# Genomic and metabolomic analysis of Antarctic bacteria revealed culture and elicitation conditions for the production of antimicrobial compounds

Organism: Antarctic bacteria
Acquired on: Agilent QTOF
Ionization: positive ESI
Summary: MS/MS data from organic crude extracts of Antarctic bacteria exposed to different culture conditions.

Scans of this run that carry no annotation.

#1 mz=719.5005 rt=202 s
299.259 8
300.257 2
374.301 1
435.232 20
436.226 10
523.474 9
523.622 2
524.463 3
524.517 2
541.469 4
542.470 1
714.904 2
717.856 1
719.504 100

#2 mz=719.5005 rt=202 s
89.057 4
112.873 4
299.259 20
315.286 8
435.231 57
436.223 5
436.252 6
437.239 7
453.251 5
523.472 13
524.295 2
524.470 5
525.460 3
562.413 4
715.578 2
719.504 100

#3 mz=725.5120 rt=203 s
61.030 1
243.227 1
300.262 1
483.288 2
484.300 1
571.833 1
725.520 100

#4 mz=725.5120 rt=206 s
58.067 2
101.022 4
163.133 2
299.252 6
370.943 3
379.310 1
415.024 1
415.228 1
483.279 2
503.144 1
565.428 1
685.418 2
721.044 5
722.784 1
725.519 100

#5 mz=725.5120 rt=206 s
101.093 6
119.081 4
199.121 3
265.157 2
276.719 7
327.330 3
392.805 3
429.104 4
437.068 2
483.264 3
483.297 3
484.314 7
497.299 2
535.407 2
549.427 1
710.513 1
721.038 4
725.515 100

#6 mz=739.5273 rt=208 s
91.041 1
97.100 1
483.294 2
497.303 1
739.535 100

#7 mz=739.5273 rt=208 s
81.070 1
103.036 1
483.288 3
483.310 2
484.294 1
497.302 1
739.536 100

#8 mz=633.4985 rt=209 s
213.061 1
313.281 3
321.241 1
379.252 1
413.338 2
461.204 2
497.408 4
618.498 1
625.973 1
626.974 5
629.796 1
629.849 1
629.919 1
633.502 100

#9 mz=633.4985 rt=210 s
105.070 3
131.100 1
183.210 1
208.224 1
251.175 1
283.192 1
293.216 1
321.241 6
397.262 3
519.414 2
629.698 1
633.504 100

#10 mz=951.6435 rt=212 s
72.086 2
127.150 1
402.225 1
409.295 1
412.296 2
417.135 1
560.317 1
606.348 1
622.676 1
695.410 5
696.435 3
721.434 1
943.179 2
946.198 1
946.674 1
947.036 1
951.655 100

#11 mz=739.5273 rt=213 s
83.081 3
281.053 1
282.788 1
286.210 4
469.303 1
484.297 3
497.243 2
497.298 2
723.928 1
735.204 1
736.167 1
739.530 100

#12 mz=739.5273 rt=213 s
55.054 5
57.036 3
103.076 3
159.135 3
239.227 4
299.268 2
344.759 2
353.705 1
383.164 1
410.219 1
475.317 2
483.305 4
486.355 2
497.300 5
498.308 2
511.312 2
552.503 4
739.530 100

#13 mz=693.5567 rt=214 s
690.572 4
693.561 100

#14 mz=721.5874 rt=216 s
721.594 100
721.742 1
721.783 1

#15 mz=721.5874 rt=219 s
117.086 1
306.247 1
316.289 1
445.782 1
583.881 2
649.609 1
651.228 1
667.934 1
721.594 100

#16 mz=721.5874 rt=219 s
165.045 1
175.137 1
323.221 3
382.252 1
564.383 1
717.263 1
718.023 1
721.595 100

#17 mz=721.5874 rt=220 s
57.068 1
59.058 2
89.055 1
113.130 2
237.166 1
580.982 1
636.577 1
721.595 100

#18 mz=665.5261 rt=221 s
343.396 1
665.532 100

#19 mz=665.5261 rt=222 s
174.939 1
275.229 1
496.273 1
608.385 1
609.392 4
610.385 2
662.972 2
665.532 100

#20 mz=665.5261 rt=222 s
185.010 1
328.074 2
381.279 1
440.196 1
440.218 1
441.214 1
496.261 2
497.269 2
514.344 1
549.159 1
552.341 3
553.347 1
554.327 2
608.410 1
609.391 3
609.648 1
611.382 2
661.743 1
665.534 100

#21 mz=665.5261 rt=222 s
57.069 15
308.110 4
311.295 4
327.077 2
330.086 7
364.177 3
385.145 3
385.683 3
399.478 3
437.337 1
437.517 2
440.211 4
441.222 2
496.268 19
497.270 13
497.306 4
498.277 3
499.753 2
552.333 9
553.331 7
661.985 1
665.532 100

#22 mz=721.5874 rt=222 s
59.060 27
721.592 100

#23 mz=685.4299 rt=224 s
685.288 1
685.439 100

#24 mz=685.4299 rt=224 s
682.658 1
685.439 100

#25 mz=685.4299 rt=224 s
372.438 1
685.437 100

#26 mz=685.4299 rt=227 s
683.219 1
685.434 100

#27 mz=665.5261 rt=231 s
652.061 2
665.533 100

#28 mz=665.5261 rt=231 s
111.116 2
387.303 4
413.299 2
495.256 2
496.260 4
497.262 1
498.269 3
553.336 2
555.365 2
609.382 3
665.531 100

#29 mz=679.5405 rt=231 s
129.014 4
568.160 7
611.029 3
623.358 5
652.579 1
677.265 3
677.329 1
679.544 100

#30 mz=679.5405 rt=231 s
57.069 14
111.067 7
153.132 8
295.274 6
312.291 6
449.253 16
512.257 2
667.922 4
679.542 100

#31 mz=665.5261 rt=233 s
552.348 1
608.387 1
609.385 2
663.391 1
663.961 1
665.532 100

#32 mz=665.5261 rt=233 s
226.948 3
283.271 1
326.310 4
379.249 3
384.147 2
404.246 4
412.455 3
441.215 7
495.288 5
496.266 8
497.260 5
498.309 1
519.248 2
553.096 1
553.340 12
554.351 8
607.387 2
608.388 2
609.391 6
610.365 3
661.700 1
665.536 100

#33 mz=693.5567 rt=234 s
693.566 100

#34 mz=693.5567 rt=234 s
57.034 1
87.041 2
311.289 1
341.020 1
693.566 100

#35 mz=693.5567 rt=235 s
690.559 1
693.565 100

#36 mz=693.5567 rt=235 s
157.123 1
284.270 1
693.564 100

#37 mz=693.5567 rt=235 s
147.117 2
310.283 1
437.308 1
437.350 1
675.570 1
693.564 100

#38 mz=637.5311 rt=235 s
132.068 2
297.085 2
298.086 2
621.547 1
637.535 100

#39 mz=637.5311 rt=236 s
74.095 2
215.120 1
281.187 1
282.046 1
311.291 2
312.298 1
314.282 4
433.951 1
619.471 1
637.537 100

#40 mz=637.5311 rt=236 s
58.071 1
207.028 2
219.170 2
239.238 2
248.988 1
255.236 1
281.047 4
282.051 2
283.260 3
311.272 1
323.307 1
341.319 2
390.298 1
395.308 1
551.387 1
637.532 100

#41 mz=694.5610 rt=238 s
67.015 2
89.056 10
102.127 4
284.287 8
330.930 3
341.026 3
398.298 4
430.439 6
447.283 5
552.336 3
573.355 3
667.631 9
674.210 3
691.902 1
694.565 100
